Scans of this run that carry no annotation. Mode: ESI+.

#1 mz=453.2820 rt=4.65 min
103.073 100
162.111 42
177.112 50
195.148 42
230.255 45
231.144 43
262.125 42
377.873 39
418.785 40
425.799 39

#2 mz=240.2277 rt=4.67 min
149.021 12
175.148 9
195.122 6
205.919 10
220.915 7
221.152 15
222.115 4
223.168 9
230.979 11
240.229 100

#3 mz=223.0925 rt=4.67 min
149.021 55
150.027 10
167.039 7
177.053 100
187.138 7
190.032 9
201.979 10
206.981 18
223.092 13

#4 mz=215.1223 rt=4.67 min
105.054 100
106.056 15
123.068 14
157.042 10
189.973 5
193.115 8
197.146 8

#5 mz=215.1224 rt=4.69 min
95.080 11
105.055 100
123.064 14
174.970 5
181.160 16
195.077 15
195.941 20
201.028 22

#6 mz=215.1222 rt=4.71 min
101.129 59
105.050 100
105.099 72
106.079 10
174.096 72
179.137 24
215.123 68

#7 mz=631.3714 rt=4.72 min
103.076 15
117.090 10
215.129 4
263.156 5
447.262 5
467.872 5
628.363 6
628.888 15
629.402 7
631.378 100

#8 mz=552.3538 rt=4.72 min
103.077 71
133.085 54
147.101 100
161.117 42
177.122 34
288.700 31
316.117 38
496.822 37
501.537 31
512.514 45

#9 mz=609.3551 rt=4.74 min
103.075 13
117.091 14
133.081 9
459.211 11
553.377 15
575.127 9
606.354 11
606.889 13
607.375 10
609.363 100

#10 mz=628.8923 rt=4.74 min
101.060 40
103.098 40
117.089 100
209.067 32
231.049 32
311.875 34
424.825 36
512.794 33
520.778 36
595.956 50

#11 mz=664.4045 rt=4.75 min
103.076 100
117.091 60
133.074 35
175.127 34
205.153 43
333.184 57
341.212 35
392.266 41
519.031 37
664.408 36

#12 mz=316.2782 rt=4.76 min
99.086 19
250.251 15
260.909 12
278.247 16
280.261 100
281.263 33
298.276 25
299.271 13
314.180 11
316.282 34

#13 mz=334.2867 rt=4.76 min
181.003 31
184.117 31
248.880 40
248.935 35
251.232 34
291.025 37
298.267 29
302.907 34
316.280 100
323.899 43

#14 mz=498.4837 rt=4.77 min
89.059 79
103.074 100
133.087 85
147.100 74
305.165 55
330.895 45
353.198 54
361.854 47
395.477 57
403.219 55

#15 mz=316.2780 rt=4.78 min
177.933 4
250.252 20
263.237 6
280.263 100
281.264 16
298.272 25
301.051 5

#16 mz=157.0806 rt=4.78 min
119.954 22
134.038 35
138.992 20
157.081 100

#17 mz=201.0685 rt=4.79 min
128.986 80
174.996 93
182.092 79
194.988 100

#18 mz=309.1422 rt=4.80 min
137.094 21
179.086 20
215.023 19
221.091 20
223.099 19
230.080 27
235.074 31
255.101 19
260.913 22
309.143 100

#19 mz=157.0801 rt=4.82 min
120.976 6
157.080 100

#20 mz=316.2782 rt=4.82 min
197.189 9
250.252 17
260.239 4
262.252 4
278.247 7
280.262 100
281.265 18
298.273 27
299.278 5

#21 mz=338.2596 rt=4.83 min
194.156 70
211.190 55
213.888 61
231.069 64
242.914 90
264.977 76
275.853 38
290.891 100
312.383 67
318.904 43

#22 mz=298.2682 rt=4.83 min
180.145 16
186.991 17
197.186 29
207.098 16
260.240 31
270.863 16
270.925 19
280.264 100
283.178 28
298.272 50

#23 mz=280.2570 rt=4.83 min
182.084 65
187.114 66
207.055 53
219.060 67
222.192 50
236.013 47
251.080 53
251.109 60
251.899 55
278.250 100

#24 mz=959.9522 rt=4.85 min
137.057 70
245.097 80
544.595 74
700.633 77
814.159 100
857.601 64
860.637 66
876.317 100
906.054 95
957.078 69

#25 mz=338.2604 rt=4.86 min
103.074 50
107.085 57
133.082 79
218.948 53
224.903 61
272.169 100
292.894 33
314.843 29
326.914 71
330.384 38

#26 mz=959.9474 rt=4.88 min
130.126 97
203.073 91
276.124 77
299.198 78
351.076 100
395.880 58
569.307 60
859.392 64
906.697 70
957.971 94

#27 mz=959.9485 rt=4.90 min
301.087 51
361.116 100
491.238 77
589.120 60
738.154 59
825.187 52
841.985 98
894.535 64
933.478 54
957.718 64

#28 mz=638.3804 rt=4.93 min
147.101 19
161.116 23
239.151 18
353.417 14
465.833 14
635.864 16
635.906 31
636.363 19
636.389 16
638.384 100

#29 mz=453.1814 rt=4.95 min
99.046 7
103.076 7
117.094 7
158.118 7
227.024 7
336.889 7
360.785 9
407.367 7
440.195 8
453.187 100

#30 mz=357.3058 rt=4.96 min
110.101 38
254.244 100
283.335 33
290.903 31
317.851 34
323.287 26
339.094 33
340.379 31
340.886 33
357.309 29

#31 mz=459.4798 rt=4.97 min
230.247 100
231.249 23
459.485 22

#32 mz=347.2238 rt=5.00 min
80.949 8
137.093 7
162.997 6
189.105 11
223.825 8
263.884 7
287.196 100
288.199 8
318.901 9
347.228 19

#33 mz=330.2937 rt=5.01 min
123.115 20
264.264 11
274.251 17
276.275 22
279.922 12
294.279 100
294.928 11
296.281 10
312.284 40
330.297 48

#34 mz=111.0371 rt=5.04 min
87.007 94
88.023 100
92.987 69
96.006 72
97.026 10
99.012 95

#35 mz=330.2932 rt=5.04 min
95.082 22
193.192 19
207.001 19
246.164 18
266.285 17
294.278 100
295.180 19
312.288 44
314.903 19
316.887 17

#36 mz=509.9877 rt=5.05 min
89.059 35
103.074 100
117.090 44
131.108 23
133.084 53
147.098 68
177.120 19
209.133 22
451.486 21
507.490 32

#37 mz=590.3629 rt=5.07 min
103.075 100
104.077 15
117.090 39
133.085 13
147.098 26
161.114 24
177.113 21
191.126 17
249.164 14
381.249 12

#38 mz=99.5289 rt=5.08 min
79.019 34
88.022 100
97.027 30

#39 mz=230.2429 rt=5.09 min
139.057 44
206.089 100
211.987 57
224.991 42

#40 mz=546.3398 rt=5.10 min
103.075 100
117.091 52
133.085 24
147.100 24
177.110 41
221.134 19
402.265 23
476.797 21
527.012 21
544.292 34

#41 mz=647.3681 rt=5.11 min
147.101 5
149.131 8
330.295 4
390.374 5
407.330 6
424.227 5
435.322 12
453.335 100
454.338 25
645.395 42

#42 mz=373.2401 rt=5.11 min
189.162 7
273.828 10
281.840 7
289.180 10
313.138 9
313.213 100
314.216 19
361.169 9
370.192 8
373.243 29

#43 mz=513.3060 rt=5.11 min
103.075 16
131.104 8
147.099 11
149.059 9
191.124 13
267.088 8
507.495 10
510.300 9
511.306 11
513.312 100

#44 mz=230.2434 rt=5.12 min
105.073 6
169.920 2
181.039 7
209.033 5
212.235 3
228.266 11
230.245 100

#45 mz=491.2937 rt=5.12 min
103.075 100
177.109 56
193.773 45
251.167 46
265.152 43
388.284 43
396.760 43
464.318 62
488.834 43
489.279 71

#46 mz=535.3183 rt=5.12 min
117.081 9
139.074 10
177.107 11
259.114 10
359.211 10
507.888 10
528.592 11
532.847 21
533.351 10
535.324 100

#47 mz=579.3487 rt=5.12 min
103.077 8
148.113 8
224.117 7
355.325 9
431.101 7
440.659 10
562.286 7
576.845 10
577.370 11
579.350 100

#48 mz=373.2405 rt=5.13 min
159.077 7
254.255 6
313.215 100
315.229 7
315.863 6
322.876 9
337.047 7
348.117 7
370.177 7
373.240 30

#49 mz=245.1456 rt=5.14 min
153.028 98
204.907 100
212.917 28
235.198 81

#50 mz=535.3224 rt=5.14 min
161.120 28
173.096 23
222.136 22
371.752 23
390.853 23
401.848 30
483.577 24
533.320 27
533.366 23
535.329 100

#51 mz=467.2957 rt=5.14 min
117.089 100
133.083 76
147.105 70
179.129 78
314.850 81
392.835 63
428.855 95
429.851 71
446.858 72
447.834 70

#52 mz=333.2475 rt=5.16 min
85.065 28
153.102 40
255.210 100
273.219 37
290.243 57
290.275 27
291.267 28
294.125 30
304.188 27
331.188 28

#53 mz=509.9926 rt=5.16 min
119.088 69
261.886 70
268.005 93
315.220 81
327.118 100
337.301 74
341.932 74
374.812 69
405.339 94
435.318 92

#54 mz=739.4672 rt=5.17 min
147.096 65
233.064 54
281.161 57
293.094 62
377.746 67
424.734 66
431.813 69
515.297 54
725.258 55
737.965 100

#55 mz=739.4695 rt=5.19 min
147.101 25
165.108 11
265.068 11
336.818 13
437.192 48
437.260 11
476.855 11
672.892 11
737.444 13
739.478 100

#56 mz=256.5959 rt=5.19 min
107.085 35
120.089 19
135.079 100
138.029 25
169.030 23
169.049 82
169.131 19
173.024 19
245.092 75
254.097 75

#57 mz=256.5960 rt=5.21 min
107.093 17
135.082 22
136.991 18
149.055 27
169.129 17
236.089 47
237.090 23
239.153 17
245.093 100
254.947 18

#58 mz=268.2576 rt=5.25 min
163.089 91
212.204 45
212.915 49
214.911 68
215.149 100
226.249 53
232.147 48
248.948 62
251.133 73
251.199 55

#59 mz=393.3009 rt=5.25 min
102.062 23
167.082 20
206.150 24
253.090 22
268.257 23
335.267 20
335.302 100
339.859 23
350.331 25
376.339 22

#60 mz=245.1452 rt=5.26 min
141.065 14
145.009 11
173.091 18
189.161 16
245.145 100

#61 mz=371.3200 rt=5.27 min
268.262 100
269.266 13
371.325 17

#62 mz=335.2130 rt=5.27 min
147.854 29
165.129 67
208.016 76
266.912 74
272.076 84
293.189 91
311.047 79
316.913 50
333.154 100

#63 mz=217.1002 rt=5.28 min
175.014 2
212.953 10
217.104 100

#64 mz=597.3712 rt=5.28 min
89.059 16
103.076 100
104.079 15
117.090 53
133.086 13
147.099 24
161.119 30
175.141 14
177.109 19
595.367 13

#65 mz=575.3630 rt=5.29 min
89.062 19
103.076 100
117.091 56
131.089 17
133.086 38
147.101 47
173.118 15
180.102 18
433.204 15
440.289 20

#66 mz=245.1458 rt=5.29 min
179.104 13
188.082 10
207.116 10
212.918 15
222.153 12
245.149 100

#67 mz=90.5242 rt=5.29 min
79.015 11
88.023 100

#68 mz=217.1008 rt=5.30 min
123.025 76
131.002 68
148.973 100
182.980 84
198.146 97
198.958 64
215.095 61

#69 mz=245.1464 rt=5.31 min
200.953 100
204.975 78

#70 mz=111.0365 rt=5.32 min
87.004 100
99.024 72
100.013 17
100.031 15

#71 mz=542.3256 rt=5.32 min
103.080 16
117.089 8
150.986 9
161.116 7
360.382 7
503.324 7
539.326 10
539.833 9
540.317 9
542.332 100

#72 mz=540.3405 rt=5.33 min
103.076 92
117.088 58
133.087 100
147.103 47
191.127 53
249.172 42
251.184 36
304.187 60
359.868 36
388.991 37

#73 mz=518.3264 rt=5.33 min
101.059 51
103.073 78
104.078 46
117.091 100
133.084 48
205.146 65
249.175 40
386.477 55
431.261 52
507.494 54

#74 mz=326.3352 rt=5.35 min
115.080 71
175.085 59
251.085 71
274.926 77
278.902 73
280.906 80
303.093 65
308.902 100
324.059 67
324.317 75

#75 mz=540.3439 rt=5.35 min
89.059 69
103.074 50
117.090 100
131.111 59
133.087 85
175.137 59
223.151 54
231.933 49
253.165 51
267.174 49

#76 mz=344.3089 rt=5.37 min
225.224 5
278.283 13
306.281 6
308.294 100
309.296 24
326.306 23
342.377 5
344.312 30

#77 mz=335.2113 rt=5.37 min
128.068 73
208.012 86
224.940 47
229.190 64
262.159 67
270.150 91
300.887 72
304.195 100
307.868 76
316.904 36

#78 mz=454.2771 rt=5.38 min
89.059 14
147.109 19
219.157 14
284.938 13
330.848 16
376.185 14
402.462 18
427.859 16
452.337 14
454.279 100

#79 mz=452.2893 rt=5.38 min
103.077 49
117.090 89
133.086 100
161.115 65
207.055 57
281.139 59
320.909 56
338.101 56
391.224 55
443.081 59

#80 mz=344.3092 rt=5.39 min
98.068 13
114.105 12
191.177 11
278.280 15
286.900 12
308.292 100
309.294 58
326.303 31
327.199 12
336.017 12

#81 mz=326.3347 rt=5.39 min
93.069 70
99.107 66
117.091 91
123.115 100
245.070 74
251.230 61
285.311 76
288.123 94
308.293 66
324.162 59

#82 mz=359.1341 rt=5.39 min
136.922 9
154.936 6
172.939 22
190.951 23
241.119 6
261.171 10
305.109 11
323.117 13
341.129 100
359.139 86

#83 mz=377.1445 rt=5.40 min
105.099 10
149.059 10
208.960 29
323.116 17
341.126 94
343.144 10
350.147 9
359.141 100
360.136 17
375.106 9

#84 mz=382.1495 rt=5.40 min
190.949 61
208.959 32
320.297 20
323.121 22
341.129 92
342.127 24
359.143 100
364.145 29
377.131 29
382.154 44

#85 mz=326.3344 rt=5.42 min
126.086 86
163.149 83
221.059 100
280.265 82
290.160 81
309.248 63

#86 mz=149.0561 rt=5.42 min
87.046 16
105.033 39
106.961 15
149.058 100

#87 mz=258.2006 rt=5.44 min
76.039 100
95.085 11
96.090 4
109.100 7
183.174 50
184.178 10
240.198 5
258.204 75

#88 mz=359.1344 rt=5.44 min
136.921 13
154.930 16
172.947 10
190.952 41
208.962 14
305.105 7
323.119 16
341.131 100
341.184 9
342.135 31

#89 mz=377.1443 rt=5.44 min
190.952 21
305.107 33
315.883 16
323.123 22
341.129 76
342.129 29
343.126 21
359.142 100
360.139 16
377.147 50

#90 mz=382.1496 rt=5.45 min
154.935 20
190.953 24
208.956 31
214.958 17
341.126 100
342.142 20
347.258 21
359.150 40
364.143 78
377.147 43

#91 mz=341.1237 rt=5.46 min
99.113 15
103.076 18
136.923 15
190.953 100
192.946 12
208.963 22
246.894 11
305.110 44
323.115 55
338.896 13

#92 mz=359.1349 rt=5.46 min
154.929 6
172.940 10
190.948 25
287.273 6
323.117 8
341.129 100
342.134 8
343.123 8
347.313 5
359.140 41

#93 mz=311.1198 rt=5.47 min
210.078 15
210.115 10
218.069 8
227.070 9
232.936 9
236.865 10
292.904 13
293.159 11
309.196 12
311.123 100

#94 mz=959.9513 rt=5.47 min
204.077 18
292.967 17
386.874 17
431.769 20
464.254 17
642.752 25
685.262 18
713.253 16
738.827 17
959.958 100

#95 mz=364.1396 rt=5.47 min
134.094 21
190.948 30
210.882 21
210.951 21
211.129 22
266.947 21
341.133 100
355.181 26
360.156 27
362.318 24

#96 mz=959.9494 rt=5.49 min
139.050 80
283.857 83
586.915 95
604.951 80
625.369 61
641.840 58
702.409 62
718.089 82
762.687 57
910.516 100

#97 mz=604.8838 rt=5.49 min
101.059 60
103.074 99
117.092 100
133.085 41
147.098 26
161.117 50
191.126 33
205.147 30
337.217 24
470.338 24

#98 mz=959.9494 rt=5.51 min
275.200 71
342.922 99
517.211 95
525.734 78
597.298 100
696.666 74
827.289 89
848.555 84
850.109 84
957.920 88

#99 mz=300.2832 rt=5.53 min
239.131 58
243.938 55
249.904 70
249.929 60
263.193 58
267.093 55
268.952 59
283.176 67
284.298 100
295.931 83

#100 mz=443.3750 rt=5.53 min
262.910 11
284.848 11
321.284 16
322.276 32
354.301 15
354.330 14
355.305 21
411.357 100
412.360 56
426.396 15

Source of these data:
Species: Homo sapiens
Acquired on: maXis
Sample: extract: ethanol-water 1:1; method: C18 reverse phase, ESI positive, maXis; clinical group: healthy; material: facial skin swab
Dataset: Shiseido skin samples
Tags: skin, beauty products
